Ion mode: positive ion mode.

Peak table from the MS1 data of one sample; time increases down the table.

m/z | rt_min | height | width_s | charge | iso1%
522.356 | 10.61 | 5.3e3 | 2 | - | -
520.339 | 10.61 | 4.8e3 | 2 | - | -
674.512 | 10.61 | 4.5e3 | 1 | - | -
599.498 | 10.61 | 4.4e3 | 4 | - | -
689.552 | 10.61 | 1.2e4 | 1 | 1 | 52
736.586 | 10.61 | 1.2e4 | 2 | - | -
370.248 | 10.61 | 1.0e4 | 2 | - | -
369.743 | 10.61 | 9.5e3 | 3 | - | -
788.042 | 10.61 | 7.6e3 | 2 | - | -
387.272 | 10.61 | 7.2e3 | 2 | - | -
422.230 | 10.61 | 7.1e3 | 3 | - | -
486.741 | 10.61 | 6.4e3 | 2 | - | -
868.538 | 10.61 | 6.0e3 | 3 | - | -
398.340 | 10.61 | 5.9e3 | 2 | - | -
611.539 | 10.61 | 5.8e3 | 2 | - | -
625.514 | 10.61 | 5.2e3 | 3 | - | -
886.519 | 10.61 | 4.5e3 | 2 | - | -
316.913 | 10.61 | 3.5e3 | 3 | - | -
583.506 | 10.61 | 3.4e3 | 1 | - | -
421.226 | 10.62 | 1.2e4 | 2 | - | -
242.913 | 10.62 | 1.2e4 | 4 | - | -
390.768 | 10.62 | 1.1e4 | 3 | - | -
485.739 | 10.62 | 9.9e3 | 2 | 2 | 64
378.210 | 10.62 | 9.6e3 | 2 | - | -
408.774 | 10.62 | 9.2e3 | 3 | - | -
434.307 | 10.62 | 8.7e3 | 2 | 1 | 47
731.599 | 10.62 | 7.6e3 | 2 | - | -
265.900 | 10.62 | 6.2e3 | 2 | - | -
739.470 | 10.62 | 4.8e3 | 3 | - | -
494.240 | 10.62 | 4.7e3 | 3 | - | -
472.233 | 10.62 | 4.7e3 | 3 | - | -
479.720 | 10.62 | 3.9e3 | 3 | - | -
463.256 | 10.62 | 3.4e3 | 3 | - | -
335.167 | 10.62 | 1.3e4 | 3 | - | -
299.890 | 10.62 | 9.6e3 | 4 | - | -
394.749 | 10.62 | 7.7e3 | 3 | 2 | 59
327.201 | 10.62 | 4.3e3 | 4 | - | -
420.260 | 10.62 | 4.3e3 | 2 | - | -
286.896 | 10.62 | 4.2e3 | 2 | - | -
200.973 | 10.62 | 3.2e3 | 4 | - | -
433.805 | 10.62 | 3.0e3 | 7 | - | -
140.994 | 10.63 | 1.1e4 | 3 | - | -
369.351 | 10.63 | 7.1e3 | 7 | - | -
481.229 | 10.63 | 6.3e3 | 3 | - | -
155.976 | 10.63 | 6.0e3 | 5 | - | -
135.993 | 10.63 | 5.7e3 | 4 | - | -
363.788 | 10.63 | 4.6e3 | 5 | - | -
305.902 | 10.63 | 2.8e3 | 3 | - | -
303.884 | 10.63 | 9.6e3 | 6 | - | -
941.389 | 10.63 | 8.2e3 | 2 | 1 | 48
167.986 | 10.63 | 7.7e3 | 4 | - | -
279.092 | 10.63 | 7.0e3 | 2 | - | -
108.962 | 10.63 | 5.6e3 | 6 | - | -
279.859 | 10.63 | 5.5e3 | 3 | - | -
981.440 | 10.63 | 5.3e3 | 2 | - | -
213.888 | 10.63 | 5.0e3 | 2 | - | -
173.930 | 10.63 | 4.4e3 | 13 | - | -
263.888 | 10.63 | 4.2e3 | 5 | - | -
466.713 | 10.63 | 4.1e3 | 3 | - | -
359.819 | 10.63 | 3.1e3 | 2 | - | -
484.725 | 10.63 | 3.1e3 | 2 | - | -
94.966 | 10.63 | 3.1e3 | 4 | - | -
376.822 | 10.63 | 3.0e3 | 4 | - | -
278.891 | 10.64 | 9.7e3 | 2 | - | -
91.506 | 10.64 | 8.2e3 | 5 | - | -
99.513 | 10.64 | 7.8e3 | 5 | - | -
243.922 | 10.64 | 5.8e3 | 8 | - | -
238.943 | 10.64 | 5.5e3 | 3 | - | -
149.082 | 10.64 | 5.1e3 | 7 | - | -
294.865 | 10.64 | 4.8e3 | 4 | - | -
117.959 | 10.64 | 3.8e3 | 6 | - | -
204.969 | 10.64 | 3.4e3 | 7 | - | -
295.867 | 10.64 | 3.0e3 | 4 | - | -
133.065 | 10.64 | 2.0e3 | 5 | - | -
261.891 | 10.64 | 9.0e3 | 6 | - | -
127.968 | 10.64 | 7.0e3 | 3 | - | -
254.915 | 10.64 | 6.1e3 | 3 | - | -
148.088 | 10.64 | 5.4e3 | 4 | - | -
156.985 | 10.64 | 5.3e3 | 6 | - | -
245.914 | 10.64 | 4.3e3 | 3 | - | -
189.114 | 10.64 | 4.1e3 | 4 | - | -
201.975 | 10.64 | 4.0e3 | 3 | - | -
296.861 | 10.64 | 3.7e3 | 3 | - | -
227.945 | 10.64 | 3.2e3 | 14 | - | -
207.124 | 10.64 | 2.4e3 | 3 | - | -
213.114 | 10.64 | 2.4e3 | 3 | - | -
250.893 | 10.64 | 2.2e3 | 3 | - | -
68.994 | 10.65 | 1.2e4 | 7 | - | -
184.003 | 10.65 | 1.1e4 | 11 | - | -
163.098 | 10.65 | 8.6e3 | 6 | - | -
165.113 | 10.65 | 7.7e3 | 5 | - | -
186.955 | 10.65 | 7.0e3 | 8 | - | -
262.919 | 10.65 | 4.0e3 | 7 | - | -
88.510 | 10.65 | 3.0e3 | 5 | - | -
127.457 | 10.65 | 3.0e3 | 5 | - | -
69.994 | 10.65 | 2.4e3 | 2 | - | -
229.939 | 10.65 | 2.3e3 | 3 | - | -
98.513 | 10.66 | 1.1e4 | 14 | - | -
125.082 | 10.66 | 9.3e3 | 7 | - | -
136.463 | 10.66 | 5.0e3 | 7 | - | -
184.987 | 10.66 | 4.3e3 | 4 | - | -
100.511 | 10.66 | 3.5e3 | 5 | - | -
99.986 | 10.66 | 2.3e3 | 3 | - | -
179.986 | 10.66 | 2.2e3 | 11 | - | -
278.894 | 10.66 | 9.7e3 | 3 | - | -
223.990 | 10.66 | 5.3e3 | 10 | 1 | 24
195.993 | 10.66 | 3.7e3 | 7 | - | -
73.532 | 10.66 | 3.3e3 | 9 | - | -
72.938 | 10.66 | 3.2e3 | 34 | - | -
339.904 | 10.66 | 2.2e3 | 3 | - | -
118.066 | 10.67 | 1.1e4 | 11 | - | -
115.979 | 10.67 | 9.5e3 | 10 | - | -
149.956 | 10.67 | 6.0e3 | 7 | - | -
349.858 | 10.67 | 2.7e3 | 3 | - | -
147.971 | 10.67 | 1.9e3 | 6 | - | -
288.920 | 10.67 | 1.2e4 | 11 | - | -
61.008 | 10.67 | 7.6e3 | 8 | - | -
90.009 | 10.67 | 4.5e3 | 4 | - | -
298.040 | 10.67 | 2.5e3 | 4 | - | -
114.074 | 10.68 | 9.2e3 | 5 | - | -
321.898 | 10.68 | 2.9e3 | 46 | - | -
372.869 | 10.68 | 4.2e3 | 10 | - | -
154.005 | 10.68 | 4.1e3 | 15 | - | -
388.842 | 10.68 | 3.0e3 | 12 | - | -
365.828 | 10.68 | 2.9e3 | 15 | - | -
185.115 | 10.68 | 2.4e3 | 3 | - | -
392.814 | 10.69 | 1.3e4 | 8 | - | -
245.917 | 10.69 | 3.5e3 | 2 | - | -
233.965 | 10.69 | 2.4e3 | 8 | - | -
203.916 | 10.69 | 2.1e3 | 8 | - | -
401.871 | 10.69 | 2.0e3 | 3 | - | -
240.968 | 10.69 | 3.1e3 | 5 | - | -
477.771 | 10.69 | 2.2e3 | 11 | - | -
188.917 | 10.69 | 2.0e3 | 6 | - | -
297.875 | 10.70 | 7.4e3 | 12 | - | -
244.946 | 10.70 | 5.8e3 | 8 | - | -
293.898 | 10.70 | 2.7e3 | 10 | - | -
82.015 | 10.70 | 5.7e3 | 13 | - | -
215.924 | 10.70 | 4.8e3 | 11 | - | -
254.951 | 10.70 | 3.3e3 | 9 | - | -
298.877 | 10.70 | 2.7e3 | 11 | - | -
461.802 | 10.70 | 2.4e3 | 8 | - | -
349.856 | 10.70 | 2.4e3 | 8 | - | -
250.893 | 10.70 | 2.0e3 | 6 | - | -
170.930 | 10.70 | 2.0e3 | 3 | - | -
231.904 | 10.71 | 5.0e3 | 4 | - | -
167.550 | 10.71 | 3.6e3 | 9 | - | -
315.879 | 10.71 | 2.9e3 | 12 | - | -
298.044 | 10.71 | 2.8e3 | 6 | - | -
410.829 | 10.71 | 2.4e3 | 13 | - | -
325.869 | 10.71 | 3.8e3 | 7 | - | -
168.023 | 10.71 | 2.8e3 | 12 | - | -
229.139 | 10.71 | 2.4e3 | 12 | - | -
332.851 | 10.71 | 2.3e3 | 19 | - | -
393.821 | 10.71 | 1.9e3 | 9 | - | -
385.899 | 10.72 | 2.2e3 | 9 | - | -
318.875 | 10.72 | 2.2e3 | 5 | - | -
148.977 | 10.72 | 6.4e3 | 16 | - | -
237.910 | 10.72 | 6.2e3 | 2 | - | -
257.979 | 10.72 | 5.8e3 | 22 | - | -
56.967 | 10.72 | 3.4e3 | 13 | - | -
449.778 | 10.72 | 2.5e3 | 6 | - | -
273.955 | 10.73 | 1.0e4 | 3 | - | -
298.040 | 10.73 | 3.1e3 | 3 | - | -
199.983 | 10.73 | 2.8e3 | 3 | - | -
131.973 | 10.74 | 6.4e3 | 43 | - | -
209.943 | 10.74 | 2.2e3 | 5 | - | -
226.955 | 10.74 | 3.8e3 | 8 | - | -
165.048 | 10.74 | 3.4e3 | 36 | 2 | 19
89.941 | 10.74 | 3.0e3 | 3 | - | -
338.902 | 10.74 | 3.0e3 | 19 | - | -
449.786 | 10.74 | 2.3e3 | 3 | - | -
245.917 | 10.74 | 2.0e3 | 2 | - | -
272.933 | 10.75 | 6.3e3 | 3 | - | -
211.953 | 10.76 | 2.7e3 | 44 | - | -
360.845 | 10.76 | 2.4e3 | 4 | - | -
298.045 | 10.77 | 2.6e3 | 2 | - | -
217.997 | 10.77 | 2.6e3 | 2 | - | -
210.941 | 10.77 | 2.1e3 | 9 | - | -
90.009 | 10.78 | 2.8e3 | 12 | - | -
302.926 | 10.78 | 5.1e3 | 23 | - | -
391.853 | 10.78 | 2.0e3 | 5 | - | -
231.904 | 10.79 | 3.8e3 | 5 | - | -
209.948 | 10.79 | 2.0e3 | 3 | - | -
340.881 | 10.79 | 2.0e3 | 29 | - | -
199.977 | 10.79 | 3.1e3 | 4 | - | -
295.880 | 10.79 | 2.0e3 | 5 | - | -
381.907 | 10.79 | 1.9e3 | 14 | - | -
261.895 | 10.80 | 4.2e3 | 3 | - | -
256.941 | 10.80 | 2.7e3 | 4 | - | -
274.958 | 10.81 | 2.1e3 | 3 | - | -
276.899 | 10.81 | 1.1e4 | 2 | - | -
295.887 | 10.81 | 2.5e3 | 3 | - | -
391.857 | 10.81 | 2.0e3 | 16 | - | -
407.831 | 10.82 | 2.6e3 | 25 | - | -
363.896 | 10.82 | 1.9e3 | 16 | - | -
318.898 | 10.83 | 6.3e3 | 24 | - | -
210.936 | 10.83 | 2.6e3 | 15 | - | -
165.982 | 10.84 | 4.0e3 | 27 | - | -
320.829 | 10.84 | 2.5e3 | 29 | - | -
